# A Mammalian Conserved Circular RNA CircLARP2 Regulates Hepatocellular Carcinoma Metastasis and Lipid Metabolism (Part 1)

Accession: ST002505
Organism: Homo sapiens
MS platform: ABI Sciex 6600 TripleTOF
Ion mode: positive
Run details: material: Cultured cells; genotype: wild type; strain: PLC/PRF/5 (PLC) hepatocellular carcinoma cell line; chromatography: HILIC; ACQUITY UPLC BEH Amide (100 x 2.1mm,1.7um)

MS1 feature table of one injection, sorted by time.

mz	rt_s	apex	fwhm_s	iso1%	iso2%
1015.535	469	3.4e3	6	-	-
387.258	469	3.4e3	8	34	-
241.080	469	3.3e3	4	-	-
1015.391	469	2.5e3	5	-	-
447.205	469	2.3e3	3	-	-
451.165	469	1.3e4	6	23	-
299.083	469	6.1e3	3	-	-
727.323	469	5.5e3	4	40	-
429.086	469	5.2e3	5	-	-
285.166	469	4.7e3	7	-	-
449.073	469	4.6e3	3	-	-
150.977	469	4.3e3	5	-	-
180.999	469	3.9e3	4	-	-
1015.821	469	3.7e3	6	-	-
220.008	469	3.6e3	4	-	-
499.080	469	3.2e3	5	-	-
168.988	470	3.3e3	5	-	-
262.138	471	5.6e3	6	-	-
489.999	471	3.8e3	4	-	-
378.148	472	1.1e4	5	-	-
669.794	472	1.1e4	5	56	-
290.145	472	1.1e4	8	-	-
227.065	472	6.1e3	4	-	-
878.315	472	5.8e3	7	87	-
134.043	472	4.8e3	4	-	-
555.059	472	3.0e3	3	-	-
753.273	472	2.8e3	8	-	-
752.852	472	2.6e3	5	-	-
730.234	473	1.8e4	5	33	10
291.129	473	1.7e4	5	-	-
584.953	473	1.6e4	5	13	-
506.096	473	1.1e4	4	-	-
840.909	473	9.6e3	5	78	-
355.072	473	6.7e3	5	18	-
1053.980	473	4.2e3	8	-	-
878.150	473	3.9e3	8	159	-
1054.173	473	3.4e3	6	-	-
340.078	473	3.4e3	4	-	-
330.934	473	3.2e3	5	-	-
336.126	473	3.0e3	5	-	-
752.990	473	3.0e3	8	-	-
522.068	473	2.7e3	5	-	-
374.154	473	2.6e3	7	-	-
606.934	473	2.6e3	3	-	-
356.104	473	2.6e3	5	-	-
205.082	473	1.1e4	6	-	-
231.061	473	7.0e3	5	-	-
331.034	473	5.9e3	8	16	-
752.693	473	4.4e3	4	-	-
752.016	473	4.4e3	5	109	-
405.156	473	4.0e3	4	-	-
541.041	473	3.9e3	3	-	-
1053.787	473	3.8e3	6	-	-
708.251	473	2.8e3	7	-	-
233.058	473	2.6e3	12	-	-
414.159	473	2.5e3	11	-	-
364.131	474	4.4e3	7	-	-
273.036	474	3.8e3	7	-	-
753.128	474	3.5e3	8	-	-
753.280	474	3.0e3	6	-	-
320.108	475	1.7e4	5	14	-
262.050	475	1.3e4	16	12	-
696.982	475	7.3e3	5	-	-
417.157	475	4.5e3	4	-	-
364.135	475	4.3e3	7	-	-
189.133	475	2.9e3	23	-	-
718.958	475	2.7e3	4	-	-
274.971	476	4.7e3	13	-	-
112.050	476	3.5e3	18	-	-
647.593	476	3.0e3	3	-	-
542.064	476	2.7e3	16	-	-
426.988	476	2.2e4	9	-	-
391.145	476	1.2e4	5	-	-
200.066	476	5.2e3	11	-	-
303.046	476	4.8e3	10	-	-
307.031	476	4.5e3	11	-	-
361.043	476	3.3e3	8	-	-
274.014	476	3.0e3	14	-	-
830.988	476	2.9e3	8	-	-
442.959	476	2.5e3	11	-	-
304.160	477	1.6e4	12	-	-
324.055	477	9.9e3	8	-	-
296.114	477	7.0e3	48	15	-
364.063	477	6.0e3	10	-	-
350.117	477	5.7e3	5	-	-
809.006	477	5.7e3	9	-	-
444.032	477	5.0e3	4	-	-
250.091	477	5.0e3	4	-	-
134.026	477	4.6e3	24	-	-
553.778	477	2.6e3	5	89	-
259.112	477	2.6e3	16	-	-
235.634	478	6.4e3	7	33	-
248.034	478	5.9e3	17	-	-
864.147	478	4.7e3	4	-	-
1150.854	478	3.9e3	3	160	-
733.841	478	3.5e3	3	-	-
869.135	478	3.5e3	3	-	-
470.259	478	3.3e3	7	-	-
448.968	478	2.7e3	5	-	-
176.034	478	2.6e3	8	-	-
111.090	478	2.5e3	44	-	-
869.389	478	2.4e3	4	-	-
249.053	479	1.8e4	13	-	-
426.089	479	1.3e4	8	-	-
377.128	479	7.6e3	4	-	-
863.900	479	6.5e3	6	-	-
337.092	479	2.7e3	13	-	-
419.185	479	2.7e3	4	-	-
327.067	479	2.5e3	7	-	-
942.387	479	2.5e3	4	-	-
276.153	479	1.3e4	11	17	-
636.084	479	8.3e3	4	-	-
863.618	479	6.7e3	4	-	-
391.054	479	6.5e3	5	-	-
157.058	479	6.2e3	5	-	-
863.471	479	5.7e3	4	-	-
1007.218	479	4.7e3	4	-	-
1007.544	479	4.0e3	5	-	-
864.041	479	3.8e3	5	-	-
305.161	479	2.6e3	15	-	-
186.052	480	7.6e3	14	-	-
192.031	480	4.6e3	23	-	-
863.324	480	4.4e3	4	-	-
307.057	480	4.2e3	13	-	-
225.015	480	3.7e3	10	-	-
298.094	480	3.5e3	15	-	-
124.037	480	2.8e3	10	-	-
158.091	480	2.4e3	11	-	-
336.045	481	9.8e3	8	15	-
261.035	481	6.9e3	6	-	-
127.038	481	3.6e3	8	-	-
391.178	481	2.9e3	5	-	-
332.560	481	2.5e3	15	-	-
370.072	482	1.1e4	12	-	-
196.072	482	8.8e3	17	-	-
859.728	482	7.4e3	3	111	-
339.105	482	6.1e3	14	-	-
442.746	482	4.9e3	6	46	-
144.064	482	4.2e3	10	-	-
793.427	482	3.6e3	3	-	-
793.679	482	3.2e3	3	-	-
168.067	482	3.1e3	9	-	-
646.167	482	3.1e3	6	-	-
423.038	482	3.1e3	5	-	-
264.106	482	3.0e3	15	-	-
332.072	482	2.9e3	8	-	-
334.034	482	2.4e3	9	-	-
598.064	482	1.5e4	3	-	-
603.021	482	1.3e4	4	-	-
581.039	482	1.1e4	3	16	-
291.154	482	3.2e3	7	-	-
962.391	482	3.0e3	3	-	-
282.115	482	2.8e3	7	-	-
646.161	482	2.3e3	10	-	-
286.054	483	1.1e4	3	-	-
276.069	483	7.9e3	3	-	-
243.074	483	6.6e3	8	-	-
869.062	483	4.4e3	15	-	-
425.102	483	3.1e3	10	-	-
587.217	483	3.1e3	2	-	-
304.064	484	2.0e4	4	13	-
344.057	484	1.5e4	4	-	-
188.114	484	7.3e3	5	-	-
171.060	484	6.7e3	11	-	-
250.092	484	5.7e3	14	-	-
760.680	484	5.0e3	10	-	-
760.805	484	3.4e3	13	-	-
284.077	484	3.1e3	10	-	-
205.153	485	6.9e3	8	-	-
400.144	485	5.5e3	31	-	-
760.551	485	4.3e3	13	-	-
944.146	485	3.6e3	4	-	-
760.431	485	3.4e3	11	-	-
426.005	485	3.0e3	7	-	-
70.065	485	2.8e3	16	-	-
445.075	485	2.6e3	8	-	-
449.074	485	2.3e3	8	-	-
338.075	485	2.1e4	6	14	-
335.062	485	1.5e4	12	-	-
241.030	485	1.1e4	33	-	-
250.038	485	9.3e3	13	-	-
421.112	485	7.8e3	8	23	-
333.058	485	3.9e3	6	-	-
293.097	485	3.0e3	13	-	-
256.925	485	2.7e3	10	-	-
869.635	485	2.5e3	13	-	-
475.164	485	2.5e3	3	-	-
147.113	486	1.3e4	14	-	-
146.026	486	5.1e3	25	-	-
179.128	486	4.7e3	8	-	-
601.331	486	3.6e3	11	-	-
362.085	486	2.4e3	7	-	-
424.102	487	2.5e3	3	-	-
406.143	488	9.0e3	6	25	-
506.953	488	8.4e3	5	-	-
84.079	488	7.9e3	12	-	-
444.028	488	6.3e3	4	19	-
240.170	488	6.2e3	6	-	-
760.559	488	6.1e3	3	-	-
343.232	488	3.6e3	10	-	-
409.109	488	3.0e3	8	-	-
233.635	488	2.9e3	3	-	-
334.212	488	2.7e3	4	-	-
298.099	488	2.4e3	5	-	-
185.127	488	1.7e4	6	31	-
260.195	488	9.3e3	13	14	-
189.157	488	8.9e3	5	-	-
869.210	488	4.5e3	14	-	-
306.214	488	4.5e3	5	-	-
894.128	488	2.9e3	3	-	-
893.453	488	2.8e3	2	-	-
463.163	488	2.7e3	3	-	-
502.002	489	1.1e4	5	-	-
234.128	489	4.2e3	5	-	-
887.117	489	4.1e3	5	39	-
491.759	489	4.0e3	3	-	-
130.086	490	1.7e4	14	-	-
604.020	490	7.2e3	3	-	-
170.091	490	6.3e3	9	-	-
622.027	490	5.1e3	3	-	-
444.034	490	4.0e3	4	-	-
134.029	490	3.2e3	3	-	-
373.047	490	2.6e3	5	-	-
428.031	490	1.9e4	4	-	-
264.040	490	8.5e3	3	-	-
556.132	490	8.4e3	6	24	24
422.027	490	3.9e3	4	-	-
342.016	490	2.9e3	6	-	-
149.020	490	2.6e3	12	-	-
613.155	491	2.3e4	7	33	13
234.084	492	8.8e3	6	-	-
870.314	492	2.6e3	4	-	-
698.393	492	2.3e3	3	-	-
304.026	492	3.3e3	6	-	-
379.134	492	2.5e3	5	-	-
205.151	493	8.2e3	7	-	-
483.989	493	7.0e3	5	-	-
348.067	493	6.6e3	4	-	-
1073.189	493	2.8e3	3	-	-
184.657	493	2.5e3	7	-	-
353.121	494	1.5e4	10	-	-
296.116	494	5.5e3	10	-	-
146.978	494	3.5e3	5	-	-
339.101	494	3.4e3	6	-	-
166.061	494	2.0e4	14	-	-
888.782	494	1.3e4	3	167	-
105.108	494	4.6e3	3	-	-
282.044	494	4.1e3	4	-	-
664.109	494	3.3e3	15	-	-
487.090	494	3.1e3	8	-	-
264.038	495	5.1e3	3	-	-
304.029	495	5.0e3	13	-	-
485.307	495	1.1e4	4	-	-
207.058	495	5.0e3	10	-	-
370.144	496	7.0e3	15	17	-
339.107	496	4.5e3	5	-	-
352.117	496	3.4e3	4	-	-
440.283	496	2.9e3	8	-	-
588.069	496	2.9e3	4	-	-
916.341	496	2.5e3	7	-	-
205.155	497	9.3e3	11	-	-
134.025	497	3.4e3	9	-	-
405.088	497	3.4e3	5	-	-
189.159	497	1.6e4	21	-	-
184.734	497	3.9e3	14	-	-
587.084	497	3.0e3	7	-	-
222.027	498	1.0e4	15	-	-
733.265	498	9.3e3	9	29	-
466.299	498	7.0e3	6	-	-
282.039	498	3.8e3	6	-	-
573.188	498	3.7e3	8	-	-
592.314	498	2.6e3	7	-	-
551.201	499	1.8e4	6	-	-
80.972	499	8.0e3	11	-	-
428.034	499	7.4e3	5	-	-
198.088	499	3.6e3	8	-	-
266.042	499	2.5e3	5	-	-
130.084	499	1.6e4	6	-	-
147.112	500	1.4e4	37	-	-
366.002	500	1.4e4	13	-	-
572.180	500	1.1e4	5	-	-
948.467	500	1.0e4	3	-	-
949.213	500	3.4e3	3	-	-
578.300	500	2.3e3	5	-	-
243.076	500	6.5e3	3	-	-
266.058	500	2.6e3	4	-	-
359.186	501	7.3e3	5	-	-
552.204	501	5.0e3	4	-	-
1032.346	501	3.2e3	4	-	-
401.144	501	2.9e3	22	-	-
156.077	502	9.5e3	4	-	-
246.178	502	5.8e3	6	-	-
232.167	502	8.7e3	7	-	-
390.128	502	8.1e3	9	-	-
206.154	502	7.4e3	5	-	-
264.039	502	2.5e3	4	-	-
572.189	503	1.1e4	12	-	-
205.151	503	1.1e4	3	-	-
288.173	503	6.4e3	11	-	-
242.637	503	3.7e3	2	-	-
390.122	503	7.0e3	2	-	-
988.713	503	6.5e3	1	-	-
105.110	503	5.6e3	5	-	-
337.897	503	3.5e3	9	-	-
988.525	503	6.1e3	2	-	-
298.051	503	3.2e3	3	-	-
509.072	503	3.1e3	5	-	-
242.121	503	2.5e3	5	-	-
130.086	503	1.8e4	22	-	-
988.119	503	6.3e3	2	-	-
582.201	503	5.1e3	10	-	-
87.098	503	2.5e3	22	-	-
823.754	503	1.2e4	2	-	-
188.173	503	9.8e3	4	-	-
207.059	503	5.5e3	2	-	-
733.272	504	6.0e3	2	-	-
988.314	504	9.3e3	4	-	-
994.110	504	4.2e3	1	-	-
110.070	504	1.2e4	8	-	-
188.177	504	7.3e3	13	-	-
823.586	504	4.9e3	5	-	-
552.202	504	3.9e3	4	-	-
993.506	505	4.9e3	3	-	-
828.256	505	4.2e3	3	-	-
189.159	505	1.5e4	5	-	-
207.056	505	4.1e3	11	-	-
993.699	505	3.9e3	3	-	-
793.424	505	3.1e3	5	-	-
592.156	506	3.2e3	5	-	-
242.643	506	2.8e3	5	-	-
146.982	507	1.1e4	5	-	-
582.206	507	4.3e3	11	-	-
166.064	507	1.3e4	13	-	-
250.096	507	4.7e3	6	-	-
298.093	507	3.7e3	10	-	-
71.071	507	3.4e3	4	-	-
156.077	508	1.7e4	4	-	-
205.087	508	3.5e3	3	-	-
405.093	508	2.3e3	6	-	-
223.076	508	1.3e4	9	-	-
1176.398	508	2.5e3	4	-	-
242.125	508	2.4e3	7	-	-
228.080	509	3.5e3	9	-	-
204.154	509	2.8e3	6	-	-
348.066	509	3.7e3	5	-	-
260.194	509	3.0e3	6	-	-
279.155	509	2.4e3	2	-	-
188.174	509	1.2e4	1	-	-
572.182	509	8.0e3	7	-	-
258.112	509	3.5e3	2	-	-
166.061	510	1.3e4	7	-	-
428.106	510	8.3e3	10	-	-
222.028	510	6.0e3	2	-	-
189.162	510	1.2e4	2	-	-
405.004	510	6.5e3	4	-	-
171.150	510	3.7e3	1	-	-
223.072	510	1.2e4	7	-	-
389.120	510	2.0e4	6	-	-
233.170	510	2.3e3	2	-	-
258.107	511	4.8e3	2	-	-
582.214	511	3.7e3	4	-	-
222.025	512	6.3e3	6	-	-
206.153	512	4.4e3	5	-	-
298.183	512	4.6e3	7	-	-
774.638	512	4.2e3	2	-	-
296.114	513	8.7e3	10	-	-
249.051	513	2.5e3	7	-	-
243.025	513	2.3e3	3	-	-
353.120	513	6.1e3	8	-	-
298.190	513	5.2e3	4	-	-
284.047	513	3.9e3	7	-	-
476.269	513	2.9e3	3	-	-
390.123	513	2.8e3	9	-	-
205.154	513	1.4e4	11	-	-
263.053	513	7.2e3	5	-	-
258.111	513	5.9e3	7	-	-
773.891	513	4.7e3	3	-	-
487.090	513	3.3e3	7	-	-
188.177	514	1.1e4	7	-	-
774.145	514	5.5e3	4	-	-
146.979	514	5.1e3	8	-	-
170.055	514	3.1e3	10	-	-
85.909	514	2.5e3	27	-	-
171.150	514	2.4e3	4	-	-
203.149	514	1.3e4	12	-	-
296.118	514	7.4e3	8	-	-
359.191	514	5.2e3	6	29	-
157.059	514	2.7e3	3	-	-
870.300	515	2.3e3	5	-	-
910.052	515	7.8e3	2	-	-
819.047	515	7.7e3	3	-	-
768.273	515	6.6e3	4	20	-
744.863	515	5.8e3	3	-	-
744.672	515	5.7e3	2	-	-
910.281	515	5.1e3	2	-	-
405.008	515	3.3e3	17	-	-
175.143	515	2.6e3	10	-	-
124.087	516	8.1e3	11	-	-
818.944	516	6.2e3	3	-	-
246.183	516	2.7e3	10	-	-
